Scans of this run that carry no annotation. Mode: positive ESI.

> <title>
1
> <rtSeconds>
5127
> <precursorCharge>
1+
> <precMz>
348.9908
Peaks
  (177.0875 8)
  (194.9401 6)
  (247.1373 6)
  (261.1483 8)
  (266.9786 33)
  (289.1782 18)
  (291.1051 20)
  (303.3016 7)
  (305.1738 9)
  (307.1177 17)
  (313.3828 6)
  (330.3905 15)
  (331.2264 100)
  (339.8433 7)

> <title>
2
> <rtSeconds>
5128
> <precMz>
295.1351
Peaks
  (109.1009 16)
  (123.1178 22)
  (138.0002 41)
  (149.1335 22)
  (162.0007 21)
  (178.9737 31)
  (179.0266 100)
  (180.9165 17)
  (207.0992 34)
  (235.1286 26)
  (237.0590 29)
  (237.1078 26)
  (277.1385 35)
  (277.2136 55)

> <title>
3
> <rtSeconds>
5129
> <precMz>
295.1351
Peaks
  (123.0289 6)
  (137.0604 8)
  (179.0682 18)
  (193.1226 6)
  (207.2458 13)
  (221.1959 9)
  (235.1696 31)
  (237.1823 31)
  (249.1786 8)
  (251.1161 7)
  (253.1241 13)
  (259.1489 8)
  (277.2080 100)
  (278.2632 13)

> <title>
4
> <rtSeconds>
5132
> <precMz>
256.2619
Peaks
  (181.1551 11)
  (183.1867 8)
  (196.1367 40)
  (197.1618 22)
  (198.0668 16)
  (200.0849 11)
  (210.0992 14)
  (211.1402 9)
  (214.0266 21)
  (215.1992 10)
  (220.2643 9)
  (221.1325 11)
  (238.2003 100)
  (239.2039 60)

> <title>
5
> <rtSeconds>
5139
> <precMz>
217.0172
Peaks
  (59.0126 9)
  (111.0243 6)
  (115.0682 6)
  (129.0389 2)
  (153.1015 3)
  (155.1732 20)
  (157.1377 100)
  (158.0996 9)
  (163.1480 5)
  (173.1353 46)
  (175.1692 16)
  (176.0508 8)
  (189.0694 4)
  (198.9949 63)

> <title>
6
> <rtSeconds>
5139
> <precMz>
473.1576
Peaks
  (103.0749 15)
  (104.9923 12)
  (116.9680 5)
  (126.0114 4)
  (156.1064 5)
  (180.1981 4)
  (195.0358 100)
  (205.9666 4)
  (237.0830 55)
  (296.9411 12)
  (312.9048 4)
  (327.1851 4)
  (361.1566 31)
  (417.2184 100)

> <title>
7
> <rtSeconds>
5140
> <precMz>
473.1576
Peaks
  (194.9606 7)
  (237.0345 100)
  (385.1891 4)
  (388.1542 8)
  (389.2100 5)
  (390.9893 6)
  (399.3312 4)
  (413.2530 19)
  (415.1982 17)
  (417.2759 78)
  (429.2012 4)
  (454.5381 8)
  (455.4610 36)
  (456.4637 8)

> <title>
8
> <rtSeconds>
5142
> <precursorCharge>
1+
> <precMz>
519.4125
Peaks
  (401.2805 8)
  (431.4001 8)
  (434.0799 17)
  (435.1945 13)
  (437.2096 20)
  (445.3950 12)
  (459.3110 49)
  (460.4276 8)
  (461.3908 22)
  (463.5067 7)
  (473.5469 8)
  (483.5370 8)
  (501.5259 100)
  (502.5768 17)

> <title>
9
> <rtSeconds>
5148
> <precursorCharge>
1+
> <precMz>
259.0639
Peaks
  (132.9165 8)
  (139.0787 9)
  (156.9338 54)
  (177.0605 16)
  (185.0805 21)
  (199.1566 23)
  (201.0884 13)
  (215.1045 25)
  (217.0973 100)
  (223.1509 13)
  (231.1738 21)
  (240.1423 16)
  (241.2413 94)
  (242.2017 22)

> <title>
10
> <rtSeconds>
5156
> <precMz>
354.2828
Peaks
  (102.9579 100)
  (175.0148 50)
  (222.1361 2)
  (267.0202 4)
  (269.0596 2)
  (273.0507 3)
  (294.1239 4)
  (295.1503 3)
  (296.0409 5)
  (297.0771 2)
  (318.2982 2)
  (319.3117 2)
  (336.3005 17)
  (337.2418 28)

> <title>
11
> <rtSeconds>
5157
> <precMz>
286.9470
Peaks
  (104.9920 100)
  (155.0676 1)
  (175.8241 1)
  (177.0675 12)
  (204.9564 2)
  (205.0452 4)
  (213.1085 1)
  (224.9654 1)

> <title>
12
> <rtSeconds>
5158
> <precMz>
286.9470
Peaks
  (104.9760 100)
  (176.9337 11)
  (205.0620 22)
  (213.1464 17)
  (225.0468 13)
  (226.1271 9)
  (227.0731 15)
  (228.0234 8)
  (228.9379 20)
  (244.1178 11)
  (245.1042 17)
  (268.1810 33)
  (269.1622 47)
  (270.1373 25)

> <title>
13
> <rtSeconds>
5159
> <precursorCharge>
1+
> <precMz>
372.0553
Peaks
  (104.9921 4)
  (120.9818 2)
  (138.9925 3)
  (148.9878 1)
  (162.0081 2)
  (187.8746 1)
  (195.0360 1)
  (228.9012 100)
  (283.2628 2)
  (297.9837 2)
  (298.9799 2)
  (314.0031 2)
  (315.0107 29)

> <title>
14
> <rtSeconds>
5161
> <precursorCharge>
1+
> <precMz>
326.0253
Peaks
  (98.9839 11)
  (153.0695 2)
  (163.0341 3)
  (174.9920 3)
  (197.0772 2)
  (223.9946 24)
  (224.9789 52)
  (233.0363 4)
  (245.1502 2)
  (249.9742 13)
  (266.0053 11)
  (266.9868 100)
  (267.0114 17)
  (267.9926 7)

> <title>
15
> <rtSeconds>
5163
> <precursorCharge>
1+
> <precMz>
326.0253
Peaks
  (137.0309 6)
  (177.1415 5)
  (197.0814 9)
  (221.2001 4)
  (245.0338 15)
  (251.0047 31)
  (253.1773 8)
  (265.8718 5)
  (266.9846 100)
  (269.0853 5)
  (281.2276 5)
  (285.1750 7)
  (309.2173 25)
  (310.2326 7)

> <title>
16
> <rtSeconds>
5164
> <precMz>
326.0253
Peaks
  (123.0886 4)
  (193.0828 6)
  (237.2290 4)
  (241.0872 4)
  (244.0450 6)
  (265.1865 10)
  (266.0229 100)
  (267.1322 33)
  (268.1533 8)
  (269.2088 5)
  (284.2540 4)
  (307.3277 24)
  (308.2601 40)
  (309.2984 17)

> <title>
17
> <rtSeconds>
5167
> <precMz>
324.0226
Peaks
  (180.1607 14)
  (181.0338 11)
  (209.1203 15)
  (235.1420 10)
  (236.2262 11)
  (239.0190 19)
  (263.2067 31)
  (264.1297 100)
  (265.0099 51)
  (266.1148 18)
  (280.1582 11)
  (305.2417 65)
  (306.1792 90)
  (307.2437 37)

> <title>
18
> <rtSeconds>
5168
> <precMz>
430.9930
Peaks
  (98.9839 100)
  (104.9920 73)
  (184.9861 4)
  (186.9974 4)
  (208.9531 45)
  (210.9494 19)
  (261.1412 3)
  (269.0394 3)
  (295.7875 4)
  (311.2940 67)
  (312.2978 11)
  (320.9196 7)
  (343.0134 6)
  (361.0264 7)

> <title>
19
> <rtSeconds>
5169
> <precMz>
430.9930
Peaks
  (104.8700 16)
  (209.0325 10)
  (237.1132 18)
  (311.2892 100)
  (312.3496 28)
  (318.9379 36)
  (321.0002 92)
  (343.1443 13)
  (346.1556 12)
  (349.0592 37)
  (371.2742 22)
  (373.1523 18)
  (413.3398 62)
  (414.2124 18)

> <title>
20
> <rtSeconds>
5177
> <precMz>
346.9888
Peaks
  (121.0386 10)
  (186.9764 28)
  (207.0486 10)
  (262.0088 14)
  (264.9307 22)
  (285.1927 10)
  (287.0824 36)
  (289.1829 37)
  (303.2711 15)
  (305.1175 12)
  (311.2881 9)
  (319.3473 10)
  (329.1216 100)
  (330.2271 14)

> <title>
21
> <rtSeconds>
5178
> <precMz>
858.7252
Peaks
  (183.9877 100)
  (574.3938 9)
  (575.1240 7)
  (594.5627 7)
  (602.8221 9)
  (673.8043 9)
  (771.6204 9)
  (773.7427 10)
  (798.1997 16)
  (798.8760 19)
  (799.9951 10)
  (801.0011 17)
  (840.9225 66)
  (841.7253 13)

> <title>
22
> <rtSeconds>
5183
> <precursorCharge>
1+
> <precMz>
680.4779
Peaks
  (595.2421 21)
  (596.1911 9)
  (598.3529 11)
  (599.3121 21)
  (620.4446 40)
  (621.3613 22)
  (622.7310 40)
  (624.3275 34)
  (644.7188 18)
  (645.7206 21)
  (661.9964 17)
  (662.6757 100)
  (663.5604 71)
  (671.3535 9)

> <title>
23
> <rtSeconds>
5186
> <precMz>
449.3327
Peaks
  (99.0496 11)
  (141.1059 25)
  (142.1111 17)
  (289.2599 14)
  (290.2141 19)
  (291.1595 30)
  (309.2589 16)
  (361.3149 12)
  (365.0687 14)
  (367.1285 17)
  (389.1354 45)
  (391.1182 33)
  (431.2969 100)
  (432.3275 20)

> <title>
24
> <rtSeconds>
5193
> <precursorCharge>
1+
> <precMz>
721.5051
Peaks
  (183.9658 40)
  (469.5028 18)
  (633.6832 26)
  (636.2202 29)
  (637.0176 22)
  (639.4106 43)
  (647.6137 27)
  (659.6848 19)
  (661.4664 98)
  (663.4045 44)
  (677.4318 28)
  (702.7317 42)
  (703.6114 100)
  (704.5240 52)

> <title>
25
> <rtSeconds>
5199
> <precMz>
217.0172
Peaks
  (115.1068 4)
  (129.0488 4)
  (143.1049 4)
  (155.0784 32)
  (156.1823 3)
  (157.0421 100)
  (157.9023 5)
  (159.2021 4)
  (161.0862 7)
  (171.1504 3)
  (173.0681 29)
  (174.9197 16)
  (176.0501 8)
  (199.1903 60)

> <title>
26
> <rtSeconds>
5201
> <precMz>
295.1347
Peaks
  (123.1153 6)
  (135.1095 7)
  (157.0756 7)
  (179.0595 10)
  (207.2095 9)
  (217.1442 7)
  (221.1972 6)
  (235.0993 16)
  (237.0757 26)
  (249.2727 6)
  (253.0983 9)
  (259.2587 16)
  (277.2461 100)
  (278.2578 15)

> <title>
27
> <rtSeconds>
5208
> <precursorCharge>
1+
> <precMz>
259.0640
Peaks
  (156.8772 37)
  (169.1764 8)
  (171.1436 13)
  (177.1145 9)
  (199.1479 25)
  (201.0486 24)
  (213.1649 9)
  (215.1240 15)
  (216.1738 9)
  (216.9909 100)
  (231.2012 8)
  (240.1565 15)
  (241.1530 68)
  (242.1533 29)

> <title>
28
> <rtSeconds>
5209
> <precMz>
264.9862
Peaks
  (95.0852 2)
  (97.1006 1)
  (109.1010 1)
  (121.1010 1)
  (135.1167 1)
  (149.1327 1)
  (221.9925 6)
  (222.9766 100)
  (223.9781 34)
  (224.9789 6)
  (241.9881 2)
  (247.2416 3)
  (247.9716 2)
  (264.9867 45)

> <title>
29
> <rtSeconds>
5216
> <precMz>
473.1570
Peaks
  (103.0755 10)
  (104.9920 8)
  (116.9679 7)
  (123.0412 5)
  (137.0576 5)
  (195.0359 78)
  (197.0774 4)
  (237.0827 47)
  (283.7579 4)
  (296.9425 10)
  (317.0588 4)
  (361.1556 32)
  (383.8073 4)
  (417.2185 100)

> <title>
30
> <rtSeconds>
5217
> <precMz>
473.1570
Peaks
  (194.9843 7)
  (237.0443 100)
  (385.3680 5)
  (387.9860 7)
  (391.1283 9)
  (399.3678 6)
  (412.3513 7)
  (413.2835 11)
  (415.3406 10)
  (417.2117 74)
  (437.4203 4)
  (454.4917 10)
  (455.5185 33)
  (456.4225 6)

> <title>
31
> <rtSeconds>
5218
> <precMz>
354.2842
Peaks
  (102.9898 100)
  (175.0305 58)
  (181.0807 2)
  (266.2860 4)
  (267.1292 4)
  (269.1358 5)
  (272.1112 4)
  (294.1504 4)
  (295.0923 3)
  (296.1674 3)
  (297.1602 4)
  (312.3118 2)
  (336.2710 25)
  (337.2686 32)

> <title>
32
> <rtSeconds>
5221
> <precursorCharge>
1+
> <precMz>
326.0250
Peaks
  (98.9839 14)
  (133.0859 2)
  (137.0567 2)
  (163.0343 4)
  (174.9922 3)
  (183.0224 2)
  (223.9946 27)
  (224.9787 58)
  (233.0361 4)
  (249.9741 12)
  (266.0052 11)
  (266.9864 100)
  (267.0109 21)
  (267.9926 7)

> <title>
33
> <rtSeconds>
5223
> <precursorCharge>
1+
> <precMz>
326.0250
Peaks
  (132.9585 7)
  (136.9523 7)
  (197.0997 9)
  (245.0477 15)
  (251.0326 29)
  (253.1740 7)
  (265.3098 5)
  (266.2795 6)
  (266.9887 100)
  (268.0743 5)
  (269.0735 7)
  (285.2424 7)
  (308.3607 5)
  (309.2734 24)

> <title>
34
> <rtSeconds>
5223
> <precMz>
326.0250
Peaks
  (222.9934 2)
  (223.9779 5)
  (224.9787 19)
  (248.9731 2)
  (265.0047 2)
  (266.0056 45)
  (266.9891 100)

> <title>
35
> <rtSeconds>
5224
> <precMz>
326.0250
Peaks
  (193.1278 6)
  (237.1808 5)
  (240.9838 8)
  (263.2729 6)
  (265.1579 8)
  (265.9929 100)
  (266.9955 33)
  (268.2231 5)
  (284.2471 5)
  (289.3203 4)
  (290.2083 5)
  (307.2890 35)
  (308.2308 40)
  (309.3029 14)

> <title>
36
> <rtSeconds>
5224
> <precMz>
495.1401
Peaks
  (259.0646 100)
  (327.0775 2)
  (383.1406 11)
  (413.3352 1)
  (439.2028 37)

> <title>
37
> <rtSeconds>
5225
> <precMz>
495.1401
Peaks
  (259.0585 100)
  (267.2235 2)
  (383.1680 5)
  (410.0534 3)
  (413.2429 5)
  (434.6766 3)
  (435.3109 10)
  (437.3806 6)
  (439.2564 74)
  (453.2619 3)
  (459.4141 3)
  (476.5107 8)
  (477.4565 19)
  (478.4500 3)

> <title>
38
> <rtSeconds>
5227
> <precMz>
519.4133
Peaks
  (387.4654 7)
  (431.4541 10)
  (434.1613 14)
  (435.0585 10)
  (437.2069 16)
  (445.4072 12)
  (457.3801 9)
  (459.3391 41)
  (460.2870 9)
  (461.3815 26)
  (475.2241 11)
  (483.4044 9)
  (501.4603 100)
  (502.4079 28)

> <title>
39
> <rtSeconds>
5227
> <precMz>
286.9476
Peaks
  (92.9099 2)
  (97.0036 2)
  (104.9921 100)
  (153.8046 1)
  (160.9769 2)
  (177.0674 22)
  (193.0217 2)
  (196.2054 2)
  (204.9580 2)
  (205.0457 4)
  (208.0331 4)
  (227.0437 2)
  (269.1842 2)

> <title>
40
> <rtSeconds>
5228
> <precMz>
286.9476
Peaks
  (104.9639 100)
  (177.0885 6)
  (204.9980 17)
  (213.1464 8)
  (227.1413 16)
  (228.1311 7)
  (229.0555 18)
  (230.2234 7)
  (241.2152 11)
  (244.0649 6)
  (245.1599 9)
  (268.2903 9)
  (269.1655 59)
  (270.0312 10)

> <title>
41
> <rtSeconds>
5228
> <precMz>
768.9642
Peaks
  (146.9819 27)
  (164.0085 11)
  (184.0733 100)
  (495.4399 9)
  (509.4546 6)
  (516.8873 11)
  (523.4672 10)
  (563.5414 19)
  (585.5333 10)
  (605.5523 7)
  (627.5308 24)
  (709.5167 69)
  (710.5135 14)
  (710.9156 96)

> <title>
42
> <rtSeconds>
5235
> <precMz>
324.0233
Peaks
  (179.0271 1)
  (222.9763 22)
  (238.9999 6)
  (264.0030 42)
  (264.9868 100)
  (282.9975 1)

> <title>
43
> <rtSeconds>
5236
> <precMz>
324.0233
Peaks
  (123.0816 11)
  (179.0963 20)
  (180.1330 16)
  (209.2367 13)
  (235.2271 13)
  (239.0904 25)
  (263.1498 21)
  (264.1197 100)
  (265.0334 69)
  (266.1370 13)
  (282.2357 22)
  (305.2606 81)
  (306.2506 99)
  (307.2010 40)

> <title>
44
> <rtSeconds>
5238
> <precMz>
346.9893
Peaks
  (185.0573 12)
  (187.1069 20)
  (203.1201 14)
  (205.0927 14)
  (262.1162 19)
  (265.0705 31)
  (287.1478 69)
  (289.2025 46)
  (291.3003 12)
  (301.3537 12)
  (303.2800 20)
  (305.1293 13)
  (311.2854 30)
  (329.2401 100)

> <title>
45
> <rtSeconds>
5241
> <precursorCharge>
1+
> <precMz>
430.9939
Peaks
  (98.9838 100)
  (104.9920 52)
  (109.1009 3)
  (184.9865 4)
  (195.0361 3)
  (205.9598 2)
  (208.9530 27)
  (210.9500 10)
  (240.8504 3)
  (311.2942 80)
  (312.2971 20)
  (316.9256 5)
  (343.0134 5)
  (371.0451 3)

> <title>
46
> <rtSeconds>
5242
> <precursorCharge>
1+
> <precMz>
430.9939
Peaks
  (104.8746 18)
  (208.9439 14)
  (237.0547 16)
  (311.3055 100)
  (312.3409 18)
  (318.9349 55)
  (320.9527 69)
  (343.2271 23)
  (349.0800 44)
  (371.1721 36)
  (373.2495 20)
  (412.3749 20)
  (413.4276 70)
  (414.3440 16)

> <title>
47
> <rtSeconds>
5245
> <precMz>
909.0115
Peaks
  (607.6528 20)
  (625.7047 22)
  (626.6542 10)
  (627.6995 21)
  (635.7964 7)
  (649.6959 8)
  (823.9905 10)
  (824.7515 14)
  (848.7371 12)
  (849.7975 73)
  (851.0124 100)
  (851.9698 8)
  (890.8112 20)
  (891.8883 31)

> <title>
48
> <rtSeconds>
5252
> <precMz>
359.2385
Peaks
  (177.1558 16)
  (193.1790 10)
  (211.0593 11)
  (213.2069 12)
  (259.2281 12)
  (271.1274 20)
  (281.1032 10)
  (299.2652 25)
  (301.2482 33)
  (314.7520 14)
  (315.3810 12)
  (317.1892 29)
  (341.3749 100)
  (342.3543 38)

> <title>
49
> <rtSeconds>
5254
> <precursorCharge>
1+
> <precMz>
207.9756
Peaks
  (84.0260 5)
  (123.0190 8)
  (124.1033 13)
  (134.0150 5)
  (148.0194 14)
  (150.0552 9)
  (151.0634 13)
  (166.0824 38)
  (167.0208 19)
  (179.0804 8)
  (180.1682 11)
  (189.1458 17)
  (190.1678 100)
  (191.1431 47)

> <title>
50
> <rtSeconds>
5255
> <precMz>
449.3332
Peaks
  (141.1701 21)
  (142.0491 25)
  (290.2123 28)
  (291.1393 28)
  (309.1661 23)
  (364.2386 13)
  (365.1866 13)
  (367.1313 19)
  (389.2136 46)
  (391.1281 38)
  (403.2828 11)
  (407.1980 12)
  (431.3912 100)
  (432.3475 17)

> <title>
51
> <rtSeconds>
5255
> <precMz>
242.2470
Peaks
  (138.9845 3)
  (139.9686 3)
  (139.9974 1)
  (140.9985 3)
  (164.9636 1)
  (164.9996 1)
  (179.0062 3)
  (181.0230 1)
  (181.9791 4)
  (182.0254 3)
  (182.9737 9)
  (183.9931 3)
  (189.0019 1)
  (242.2476 100)

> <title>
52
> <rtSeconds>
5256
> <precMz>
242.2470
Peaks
  (165.0312 4)
  (168.1207 3)
  (181.1397 7)
  (181.9910 100)
  (182.9822 76)
  (183.9705 22)
  (184.9575 3)
  (198.1763 4)
  (199.0921 3)
  (200.1262 8)
  (201.0714 6)
  (207.1543 4)
  (224.2183 28)
  (225.1700 14)

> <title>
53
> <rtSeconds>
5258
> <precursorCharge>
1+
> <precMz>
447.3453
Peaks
  (83.0391 2)
  (85.0367 28)
  (99.0434 21)
  (141.0363 89)
  (148.9581 9)
  (166.9762 2)
  (289.1027 100)
  (307.2115 39)
  (362.1353 1)
  (387.3271 2)
  (389.1292 2)
  (428.4932 2)
  (429.4401 8)
  (430.9677 5)

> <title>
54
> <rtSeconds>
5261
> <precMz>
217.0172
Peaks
  (111.0209 8)
  (114.9992 10)
  (129.1095 7)
  (155.0488 42)
  (156.1180 5)
  (157.0157 100)
  (157.8907 8)
  (171.0724 5)
  (173.0793 52)
  (175.1017 9)
  (176.0262 5)
  (181.0894 9)
  (199.0265 63)
  (200.0027 5)

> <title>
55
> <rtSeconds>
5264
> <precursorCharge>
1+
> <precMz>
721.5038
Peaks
  (184.0658 33)
  (397.3146 10)
  (615.3314 14)
  (636.0569 19)
  (637.0690 23)
  (638.5292 10)
  (639.5042 15)
  (661.3795 43)
  (662.3135 13)
  (663.4643 13)
  (677.4169 18)
  (685.7443 11)
  (703.4711 100)
  (704.6019 26)

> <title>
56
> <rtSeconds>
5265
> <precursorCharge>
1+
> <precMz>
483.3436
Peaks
  (259.0732 17)
  (295.1776 20)
  (329.1789 38)
  (343.2990 37)
  (351.3158 18)
  (395.2789 20)
  (399.2488 21)
  (401.2471 26)
  (409.3083 24)
  (423.1924 65)
  (425.2954 42)
  (465.4045 100)
  (466.3937 50)
  (474.8532 35)

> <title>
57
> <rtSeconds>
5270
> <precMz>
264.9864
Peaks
  (95.0849 2)
  (97.1008 1)
  (109.1010 1)
  (135.1167 1)
  (221.9924 7)
  (222.9763 100)
  (223.9779 33)
  (224.9788 6)
  (241.9870 1)
  (247.2416 2)
  (247.9711 2)
  (264.9865 46)

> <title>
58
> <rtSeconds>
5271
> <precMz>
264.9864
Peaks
  (95.0528 6)
  (123.0881 8)
  (149.1346 9)
  (151.1008 7)
  (165.1654 7)
  (177.1317 6)
  (205.0818 10)
  (207.0545 14)
  (209.1841 6)
  (219.1764 7)
  (223.2680 5)
  (246.2382 14)
  (247.2428 100)
  (248.1999 8)

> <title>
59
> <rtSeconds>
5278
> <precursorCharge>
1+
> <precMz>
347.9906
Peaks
  (186.9032 12)
  (193.0701 10)
  (221.1711 12)
  (260.9463 14)
  (266.9248 46)
  (288.1946 12)
  (289.2431 32)
  (303.3337 13)
  (307.1339 14)
  (313.1786 14)
  (321.3195 12)
  (331.2501 100)
  (332.2303 20)
  (340.3642 12)

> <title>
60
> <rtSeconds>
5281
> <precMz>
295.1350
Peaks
  (123.0120 9)
  (149.1582 7)
  (157.0242 6)
  (179.0245 14)
  (181.1731 11)
  (207.0986 7)
  (221.1525 10)
  (235.2086 38)
  (237.1075 26)
  (253.2573 9)
  (259.2390 10)
  (276.2763 12)
  (277.2315 100)
  (278.1701 16)

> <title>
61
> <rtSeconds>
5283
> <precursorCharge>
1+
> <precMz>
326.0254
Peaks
  (181.0140 6)
  (194.1334 6)
  (233.0574 4)
  (244.0413 4)
  (265.1486 9)
  (265.9829 100)
  (267.0119 26)
  (268.1210 4)
  (283.2726 4)
  (284.1106 6)
  (290.3051 4)
  (307.2142 26)
  (308.2267 49)
  (309.2673 12)

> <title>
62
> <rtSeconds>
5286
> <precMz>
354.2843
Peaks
  (103.0337 100)
  (175.0636 57)
  (253.2528 2)
  (266.2460 2)
  (267.1854 3)
  (294.1618 4)
  (295.1555 3)
  (297.3128 3)
  (312.2021 3)
  (318.3851 3)
  (319.3354 3)
  (326.3139 2)
  (336.3079 21)
  (337.2731 33)

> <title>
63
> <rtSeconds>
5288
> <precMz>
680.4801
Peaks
  (377.3123 7)
  (595.2371 35)
  (596.1265 19)
  (598.1514 15)
  (599.1266 8)
  (603.6013 9)
  (620.4689 41)
  (622.2288 26)
  (623.4235 16)
  (624.5413 30)
  (635.5505 8)
  (644.5605 8)
  (662.5308 100)
  (663.5128 52)

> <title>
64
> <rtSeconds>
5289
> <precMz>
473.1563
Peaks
  (103.0750 13)
  (104.9916 8)
  (116.9677 6)
  (123.0410 5)
  (137.0580 4)
  (195.0360 77)
  (229.1687 4)
  (237.0827 59)
  (296.9411 9)
  (311.1398 4)
  (361.1558 29)
  (385.1960 5)
  (399.1999 5)
  (417.2188 100)

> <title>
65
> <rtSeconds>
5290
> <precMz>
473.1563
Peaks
  (194.9996 8)
  (237.0293 100)
  (361.2864 4)
  (388.1846 8)
  (391.1073 7)
  (399.3611 5)
  (413.2184 24)
  (415.3209 12)
  (416.3784 6)
  (417.3136 75)
  (431.1956 5)
  (454.4586 9)
  (455.4667 32)
  (456.4707 7)

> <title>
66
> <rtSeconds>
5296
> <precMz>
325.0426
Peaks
  (181.0819 6)
  (193.1492 8)
  (237.1390 9)
  (243.1871 8)
  (251.2156 9)
  (263.2803 5)
  (264.9824 100)
  (266.0633 21)
  (267.1134 19)
  (279.2381 12)
  (283.2766 11)
  (289.3228 9)
  (306.3246 15)
  (307.2444 76)

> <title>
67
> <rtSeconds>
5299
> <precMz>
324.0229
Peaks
  (178.9795 18)
  (180.1141 13)
  (239.0196 19)
  (263.1691 15)
  (264.0309 69)
  (265.0366 55)
  (266.1423 14)
  (278.3489 14)
  (279.2525 9)
  (289.2852 9)
  (296.2892 10)
  (305.2970 71)
  (306.2471 100)
  (307.2705 17)

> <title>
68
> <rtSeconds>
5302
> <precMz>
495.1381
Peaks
  (259.0260 100)
  (309.2908 2)
  (383.2350 5)
  (407.3010 2)
  (410.3030 3)
  (413.2489 8)
  (421.3892 2)
  (435.2219 13)
  (437.2381 6)
  (439.2246 83)
  (459.4281 3)
  (476.4339 9)
  (477.4408 21)
  (478.4232 4)

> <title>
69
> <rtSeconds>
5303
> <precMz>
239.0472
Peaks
  (116.9679 59)
  (117.9711 23)
  (134.9785 4)
  (138.0004 37)
  (138.9845 3)
  (162.0005 18)
  (179.0269 46)
  (180.9948 23)
  (182.1538 13)
  (195.0360 39)
  (196.0395 100)
  (196.1688 3)
  (197.0406 58)
  (222.1855 4)

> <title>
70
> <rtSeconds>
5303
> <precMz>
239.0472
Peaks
  (124.1164 5)
  (133.0069 10)
  (178.0432 8)
  (178.9462 100)
  (181.0743 5)
  (182.0911 10)
  (193.1620 5)
  (194.9575 34)
  (195.9750 81)
  (196.9703 59)
  (203.1796 5)
  (220.1961 6)
  (221.1001 51)
  (222.1053 13)

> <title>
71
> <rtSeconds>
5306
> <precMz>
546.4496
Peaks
  (446.3863 5)
  (447.4493 19)
  (459.7619 6)
  (461.1859 15)
  (462.1942 6)
  (465.3348 13)
  (486.4010 14)
  (487.3973 10)
  (488.2213 9)
  (489.2735 11)
  (502.5086 8)
  (528.5137 38)
  (529.4893 100)
  (538.1284 5)

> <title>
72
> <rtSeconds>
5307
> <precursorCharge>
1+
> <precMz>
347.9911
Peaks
  (137.1664 17)
  (187.0660 16)
  (190.1085 18)
  (205.1072 18)
  (263.1494 32)
  (265.9866 14)
  (274.1730 22)
  (288.1045 89)
  (290.1523 45)
  (302.1710 21)
  (306.2238 81)
  (329.3849 73)
  (330.3604 100)
  (331.2297 72)

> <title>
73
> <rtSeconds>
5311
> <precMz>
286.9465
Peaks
  (104.9920 100)
  (105.0609 2)
  (114.9528 2)
  (123.9446 2)
  (125.0003 2)
  (155.0681 2)
  (177.0673 24)
  (205.0452 5)
  (208.0323 3)
  (213.2504 2)
  (218.0271 2)
  (219.9997 2)
  (227.0441 2)
  (269.1901 2)

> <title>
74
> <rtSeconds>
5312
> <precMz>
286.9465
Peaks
  (104.8584 100)
  (160.9786 7)
  (168.9539 6)
  (204.9757 20)
  (226.2026 7)
  (227.1139 14)
  (228.9954 17)
  (243.1179 10)
  (244.1087 8)
  (245.0222 16)
  (259.0734 7)
  (268.1663 8)
  (269.1398 42)
  (270.1655 7)

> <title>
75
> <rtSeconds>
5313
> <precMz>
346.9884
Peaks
  (95.9841 21)
  (100.8522 16)
  (104.9921 100)
  (123.0809 32)
  (146.8306 18)
  (161.0180 29)
  (166.9317 20)
  (256.8604 15)
  (271.0831 18)
  (273.2322 20)
  (286.8983 21)
  (286.9813 38)
  (325.2042 19)

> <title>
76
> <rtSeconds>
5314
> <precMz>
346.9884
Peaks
  (177.2215 14)
  (187.0214 14)
  (203.1359 10)
  (219.1790 8)
  (251.2104 10)
  (262.0598 9)
  (265.0436 26)
  (277.2668 8)
  (287.1695 36)
  (288.9471 25)
  (305.2465 14)
  (319.3795 10)
  (329.3272 100)
  (330.2678 13)

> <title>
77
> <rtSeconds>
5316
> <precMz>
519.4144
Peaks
  (434.1219 9)
  (435.1064 14)
  (437.1180 10)
  (445.4078 20)
  (457.3076 13)
  (459.4182 37)
  (460.2545 7)
  (461.3269 17)
  (475.9750 6)
  (477.3049 7)
  (483.5437 10)
  (501.5264 100)
  (502.4477 31)
  (510.9107 6)

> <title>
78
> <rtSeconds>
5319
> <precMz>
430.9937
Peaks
  (98.9838 100)
  (104.9920 91)
  (208.9527 42)
  (210.9502 21)
  (311.2941 72)
  (312.2967 10)
  (316.9258 6)
  (318.9217 5)
  (320.9198 7)
  (343.0187 6)
  (361.0237 5)
  (371.1576 4)
  (389.0174 4)
  (421.1065 4)

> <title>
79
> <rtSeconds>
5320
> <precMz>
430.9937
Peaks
  (104.8926 23)
  (208.9438 16)
  (237.0762 29)
  (311.3561 100)
  (318.8783 50)
  (320.9661 100)
  (343.2397 19)
  (346.2253 12)
  (349.1752 52)
  (370.0609 11)
  (371.2376 35)
  (373.1501 28)
  (412.4895 19)
  (413.3832 80)

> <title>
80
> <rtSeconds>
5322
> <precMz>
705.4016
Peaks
  (101.9077 1)
  (180.8198 1)
  (184.0732 33)
  (185.0764 1)
  (217.0171 1)
  (259.0644 100)
  (280.0100 1)
  (453.2191 2)
  (469.3277 26)
  (512.8930 2)
  (579.3603 7)
  (657.6918 2)
  (689.8323 1)
  (698.9366 1)

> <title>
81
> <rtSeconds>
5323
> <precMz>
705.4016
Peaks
  (184.0809 11)
  (258.9838 71)
  (453.3649 8)
  (469.3380 100)
  (573.3900 6)
  (579.4651 26)
  (617.6111 7)
  (620.5510 6)
  (623.2035 10)
  (631.3422 10)
  (645.5549 17)
  (647.5029 16)
  (686.5864 11)
  (687.5739 36)

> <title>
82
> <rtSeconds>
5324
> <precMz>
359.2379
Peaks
  (123.0101 17)
  (197.1382 20)
  (271.2596 26)
  (274.0782 15)
  (277.3001 16)
  (291.1510 15)
  (299.1141 44)
  (301.1980 33)
  (303.2174 21)
  (313.3911 16)
  (316.1617 17)
  (317.0926 24)
  (341.3259 100)
  (342.3472 36)

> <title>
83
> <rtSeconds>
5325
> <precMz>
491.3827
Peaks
  (239.1352 6)
  (327.0355 6)
  (351.2091 7)
  (385.2333 7)
  (389.2589 8)
  (406.4857 6)
  (409.1198 43)
  (429.4987 9)
  (431.3081 54)
  (432.3295 7)
  (433.3049 17)
  (455.1972 7)
  (473.3956 100)
  (474.3529 35)

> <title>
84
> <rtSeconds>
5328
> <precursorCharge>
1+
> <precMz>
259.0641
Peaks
  (156.8926 47)
  (163.1088 11)
  (174.0094 15)
  (177.0811 33)
  (189.2342 8)
  (195.1755 8)
  (199.1508 45)
  (201.1146 14)
  (203.1284 24)
  (215.1415 12)
  (216.0987 22)
  (216.9976 100)
  (241.1535 100)
  (242.1373 30)

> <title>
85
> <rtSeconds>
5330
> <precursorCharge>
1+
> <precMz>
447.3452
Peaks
  (83.0135 2)
  (85.0537 27)
  (99.0406 19)
  (141.0516 86)
  (148.9495 8)
  (167.0243 2)
  (287.8085 2)
  (289.1010 100)
  (307.1771 37)
  (387.3367 3)
  (389.2194 3)
  (429.3922 7)
  (431.1952 3)
  (438.2553 2)

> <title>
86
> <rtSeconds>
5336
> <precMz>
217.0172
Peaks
  (59.0689 4)
  (110.9844 5)
  (114.0729 3)
  (114.9760 8)
  (128.9935 5)
  (155.0956 26)
  (157.0078 100)
  (158.0329 4)
  (171.0528 5)
  (173.0188 43)
  (175.1208 9)
  (175.9687 5)
  (199.0675 48)
  (200.2178 5)

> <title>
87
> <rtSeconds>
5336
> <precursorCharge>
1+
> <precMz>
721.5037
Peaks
  (113.0674 4)
  (184.0730 100)
  (185.0758 10)
  (397.8785 5)
  (400.9958 12)
  (420.3015 6)
  (516.9876 5)
  (632.0360 5)

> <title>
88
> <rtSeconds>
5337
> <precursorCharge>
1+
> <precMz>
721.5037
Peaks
  (184.0591 30)
  (597.5170 22)
  (619.5316 14)
  (636.2376 40)
  (637.1381 22)
  (639.3560 32)
  (647.4786 20)
  (661.5262 86)
  (662.7481 25)
  (663.6254 20)
  (685.6771 15)
  (702.7208 36)
  (703.6960 100)
  (704.7319 30)

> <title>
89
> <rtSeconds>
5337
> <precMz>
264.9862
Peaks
  (95.0850 2)
  (97.1007 1)
  (109.1008 1)
  (111.1168 1)
  (149.1325 2)
  (221.9923 8)
  (222.9764 100)
  (223.9780 34)
  (224.9786 6)
  (241.9876 2)
  (247.2417 4)
  (247.9713 3)
  (251.9821 1)
  (264.9866 82)

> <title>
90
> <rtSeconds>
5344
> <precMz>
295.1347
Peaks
  (109.1010 31)
  (123.0796 21)
  (138.0005 38)
  (149.1333 23)
  (178.9733 37)
  (179.0264 100)
  (207.0999 71)
  (213.0131 22)
  (225.0354 23)
  (235.1281 29)
  (237.1092 35)
  (277.0976 21)
  (277.1373 44)
  (277.2105 77)

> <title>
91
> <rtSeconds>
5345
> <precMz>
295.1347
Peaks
  (123.0074 9)
  (137.1271 6)
  (177.1809 6)
  (179.0815 13)
  (207.1198 10)
  (221.1917 10)
  (235.2101 13)
  (237.0895 35)
  (249.1703 10)
  (253.1140 8)
  (259.2128 11)
  (276.1978 7)
  (277.1944 100)
  (278.2505 10)

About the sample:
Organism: Homo sapiens
MS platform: LTQ Orbitrap Velos
Material: Calu-3 2B4 cells
Method: lipidomics, positive mode
Time: 7 hours
Treatment: icMERS-CoV infection
Study: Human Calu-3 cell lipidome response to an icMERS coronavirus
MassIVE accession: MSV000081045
